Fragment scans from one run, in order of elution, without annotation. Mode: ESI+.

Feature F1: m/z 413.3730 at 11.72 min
++++ (> 50 %): 149.0947
+++ (15–50 %): 175.1120, 189.1243
++ (4–15 %): 93.0734, 95.0843, 149.0558, 150.0977, 161.0972, 163.1080, 163.1486, 164.1123, 174.1041, 190.1295, 203.1409, 272.0824, 285.1810, 393.2904, 411.2910

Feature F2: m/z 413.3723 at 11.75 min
++++ (> 50 %): 149.0944, 189.1257
+++ (15–50 %): 121.1040, 123.0441, 150.0975, 175.1062, 203.1702, 229.1974
++ (4–15 %): 105.0651, 123.0838, 147.1070, 161.1283, 165.1007, 201.1632, 203.1434, 285.2143, 344.1338, 372.8709

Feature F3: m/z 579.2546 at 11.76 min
++++ (> 50 %): 535.2661, 536.2706
++ (4–15 %): 181.0253, 213.0238, 281.1140, 343.2412, 436.2316, 447.2140, 462.2379, 463.2322, 464.3801, 489.2610, 492.2388, 502.2427, 506.2261, 507.2649, 537.2747, 538.2883

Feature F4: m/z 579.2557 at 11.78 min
++++ (> 50 %): 535.2670
+++ (15–50 %): 536.2711, 537.2781
++ (4–15 %): 489.2492, 507.2410, 517.2509, 538.2797
+ (≤ 4 %): 177.1145, 181.1109, 434.2215, 447.2270, 448.2255, 461.2315, 462.2298, 463.2340, 465.2534, 501.3902, 507.2754

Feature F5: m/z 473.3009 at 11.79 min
++++ (> 50 %): 255.1325
+++ (15–50 %): 473.3024
++ (4–15 %): 119.0888, 120.0509, 149.1336, 158.9563, 168.0857, 241.1582, 246.0697, 255.2074, 256.1351, 257.1418, 286.0345, 325.2501, 356.2792, 360.1353, 363.1783, 471.3223

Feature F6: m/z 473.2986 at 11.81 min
++++ (> 50 %): 255.1324
+++ (15–50 %): 256.1387, 473.3010
++ (4–15 %): 121.1093, 135.1138, 136.0790, 137.0895, 161.1060, 168.0320, 169.0997, 193.1329, 195.0742, 205.1227, 241.1557, 245.2250, 317.2531, 429.2951, 471.4740

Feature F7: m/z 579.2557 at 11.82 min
++++ (> 50 %): 535.2670, 536.2661, 537.2809
+++ (15–50 %): 538.2852
++ (4–15 %): 136.0643, 166.0890, 234.0623, 290.6921, 293.2292, 464.2538, 473.2366, 489.2741, 491.2899, 507.2704, 508.2368, 509.2478, 539.2823, 577.4053

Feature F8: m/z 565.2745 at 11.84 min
++++ (> 50 %): 565.2793
++ (4–15 %): 117.0725, 156.1441, 177.1625, 189.0059, 207.1488, 285.1450, 385.1413, 437.3152, 507.2398, 533.2478, 534.2628, 535.2443, 561.4026, 563.3635
+ (≤ 4 %): 162.9224, 211.0216, 310.1693

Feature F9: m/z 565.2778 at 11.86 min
++++ (> 50 %): 565.2753
++ (4–15 %): 107.0856, 119.0856, 144.0815, 147.1170, 149.0914, 166.9225, 189.1234, 199.0335, 321.2375, 337.2800, 447.6808, 493.2731, 507.2326, 508.2394, 527.3882, 533.2608, 535.2202

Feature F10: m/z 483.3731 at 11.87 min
++++ (> 50 %): 481.3541, 483.3738
++ (4–15 %): 60.9763, 126.0677, 171.1088, 178.0844, 184.8872, 189.0196, 224.1726, 247.1680, 259.1625, 315.6970, 328.2462, 367.1165, 379.0141, 386.1758, 447.3738, 481.4443

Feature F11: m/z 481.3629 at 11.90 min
++++ (> 50 %): 481.3607
+++ (15–50 %): 149.0893, 399.3279, 451.3564, 452.3610
++ (4–15 %): 165.1273, 170.0575, 203.1689, 209.0128, 213.1280, 242.9178, 337.2033, 371.0808, 430.1129, 461.4259, 478.2836, 479.2361, 479.3476

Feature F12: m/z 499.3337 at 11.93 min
++++ (> 50 %): 499.3334
++ (4–15 %): 49.9809, 130.0377, 166.1273, 175.1154, 192.0955, 199.0896, 223.1379, 225.1081, 225.1797, 228.1003, 400.2668, 422.4626, 431.3171, 438.2804, 481.3116, 482.3234, 497.3634

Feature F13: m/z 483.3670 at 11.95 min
++++ (> 50 %): 483.3721
+++ (15–50 %): 321.2732, 453.3701, 481.3643
++ (4–15 %): 107.0795, 137.0360, 175.1049, 179.1045, 195.0630, 225.1379, 246.8056, 277.0842, 327.7007, 331.3414, 335.2503, 345.2667, 369.0309, 383.3024

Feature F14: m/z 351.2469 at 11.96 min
++++ (> 50 %): 179.1410
+++ (15–50 %): 180.1438, 349.2704
++ (4–15 %): 110.0661, 123.0779, 124.8987, 125.0232, 135.1207, 147.1100, 148.0817, 163.1481, 168.9989, 172.9860, 177.1599, 179.1734, 225.9857, 273.2144, 349.1682

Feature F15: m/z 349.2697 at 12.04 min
++++ (> 50 %): 123.0780, 179.1405, 293.2094, 349.2688
+++ (15–50 %): 109.0606, 123.1136, 151.1104, 180.1444, 332.2595
++ (4–15 %): 124.0800, 135.0797, 135.1184, 147.1147, 149.1283, 165.1227, 175.1471, 289.2531, 294.2151

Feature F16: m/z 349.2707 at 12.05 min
++++ (> 50 %): 123.0801, 151.1097, 179.1392, 349.2682
+++ (15–50 %): 109.0658, 180.1410, 275.2079, 293.2073, 331.2554
++ (4–15 %): 95.0812, 111.0771, 122.1065, 124.0845, 135.1198, 151.1475, 152.1250, 161.1251, 293.2732

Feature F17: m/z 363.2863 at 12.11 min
++++ (> 50 %): 123.0800, 179.1399, 307.2225, 363.2881
+++ (15–50 %): 95.0883, 120.0941, 123.1151, 139.1076, 145.0974, 148.1227, 151.1060, 195.0665, 203.0298, 215.0379, 233.8733, 247.2054, 289.2161, 328.1288

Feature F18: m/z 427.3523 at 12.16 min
++++ (> 50 %): 165.0887
+++ (15–50 %): 133.1009, 149.0952, 163.1100, 166.0909, 177.0908, 191.1049, 203.1059, 205.1193
++ (4–15 %): 109.0996, 121.0955, 151.0686, 173.1284, 178.0949, 190.0986, 217.1180, 245.1568, 317.2489

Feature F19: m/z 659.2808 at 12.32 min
++++ (> 50 %): 335.2521, 659.2795
+++ (15–50 %): 351.2329, 391.1480
++ (4–15 %): 147.0745, 170.0779, 253.2453, 265.1395, 265.2107, 334.2528, 336.2590, 350.2965, 445.2358, 481.1995, 582.2472, 583.2375, 583.2999, 657.4230

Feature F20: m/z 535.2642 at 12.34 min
++++ (> 50 %): 535.2662
+ (≤ 4 %): 247.1647, 283.1865, 311.2176, 335.2451, 447.2181, 448.2084, 461.2280, 463.2790, 464.2819, 476.2491, 477.2476, 494.2234, 506.2289, 507.2700, 507.3299, 508.2791, 520.2444

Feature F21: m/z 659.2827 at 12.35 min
++++ (> 50 %): 659.2849
+++ (15–50 %): 335.2500
++ (4–15 %): 97.0712, 102.0691, 156.0992, 159.1155, 169.0709, 188.0067, 221.1054, 260.1653, 287.1337, 347.2827, 352.2223, 391.2112, 417.2200, 462.1792, 516.7686, 610.9797

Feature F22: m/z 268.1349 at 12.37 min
++++ (> 50 %): 209.1054, 238.1256
+++ (15–50 %): 169.0814, 188.0842, 195.0887, 196.0958, 197.1044, 202.0960, 203.1017, 204.1094, 207.0916, 210.1152, 216.1019, 217.1192, 219.1316, 223.0989, 224.1139, 225.1400

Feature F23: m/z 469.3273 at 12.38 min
++++ (> 50 %): 187.0323
+++ (15–50 %): 335.2574
++ (4–15 %): 157.0992, 161.1259, 188.0287, 205.0446, 205.1993, 207.0228, 227.1434, 285.0897, 300.1172, 311.6868, 333.1879, 364.8231, 364.8877, 388.1036, 411.1281, 469.3225

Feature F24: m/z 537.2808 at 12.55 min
++++ (> 50 %): 537.2811
+++ (15–50 %): 535.2652
++ (4–15 %): 437.2640, 449.2288, 507.2697, 509.2868
+ (≤ 4 %): 435.2462, 436.2548, 438.2703, 447.2161, 448.2169, 450.2325, 463.2429, 464.2558, 465.2939, 506.2270, 508.2445, 510.2859

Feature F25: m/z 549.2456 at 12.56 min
++++ (> 50 %): 476.2191, 549.2398
+++ (15–50 %): 165.0962, 255.2102, 299.1536, 477.2285, 478.2396, 503.2410, 521.2565, 521.3381, 522.2540, 547.3969
++ (4–15 %): 410.4229, 479.2347, 488.2152, 505.2552, 528.3439, 546.4143

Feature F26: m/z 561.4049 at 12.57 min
++++ (> 50 %): 559.2625, 561.4122
+++ (15–50 %): 281.1750, 309.2000, 311.2123, 339.2393, 500.1440, 503.3296, 515.2535, 559.3937
++ (4–15 %): 155.1395, 213.1680, 265.1782, 271.0628, 279.2497, 515.3057, 533.2941, 547.3754

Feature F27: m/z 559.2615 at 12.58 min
++++ (> 50 %): 559.2641
++ (4–15 %): 126.9468, 140.0656, 179.1704, 184.0698, 201.0518, 256.2428, 281.1591, 284.9716, 337.2326, 472.2494, 500.1323, 515.2764, 540.4410, 541.2375, 543.4815, 557.2419, 557.3676

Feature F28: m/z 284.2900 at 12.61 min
++++ (> 50 %): 284.2914
+++ (15–50 %): 121.0978, 123.0766, 135.1151, 149.1322, 215.8814, 233.8933
++ (4–15 %): 91.0551, 93.0729, 133.0968, 173.1371, 228.9016, 230.8702, 233.8693, 235.8903, 242.0468, 243.8810, 261.0698

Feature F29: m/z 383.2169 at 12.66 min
++++ (> 50 %): 383.2164
+++ (15–50 %): 114.0851, 139.1166, 145.0162, 159.0101, 175.1511, 191.0042, 201.0191, 304.3106, 315.8257, 338.3364
++ (4–15 %): 166.9884, 170.1548, 216.0382, 229.0214, 233.0458, 237.2406, 339.1910

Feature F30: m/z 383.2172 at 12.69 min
++++ (> 50 %): 383.2148
+++ (15–50 %): 128.1105, 135.1198, 159.1129, 170.9931, 180.9810, 199.0053, 215.0110, 225.0649, 296.3397, 381.2207
++ (4–15 %): 81.8794, 123.1205, 142.0930, 184.9900, 255.1042, 285.2593, 381.4186

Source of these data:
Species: Homo sapiens
MS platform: maXis
Study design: MS/MS data were collected from human stool samples in a time course study.
Material: stool
Method: maXis instrument, MS/MS
Project: Human Stool Study from Human Stool
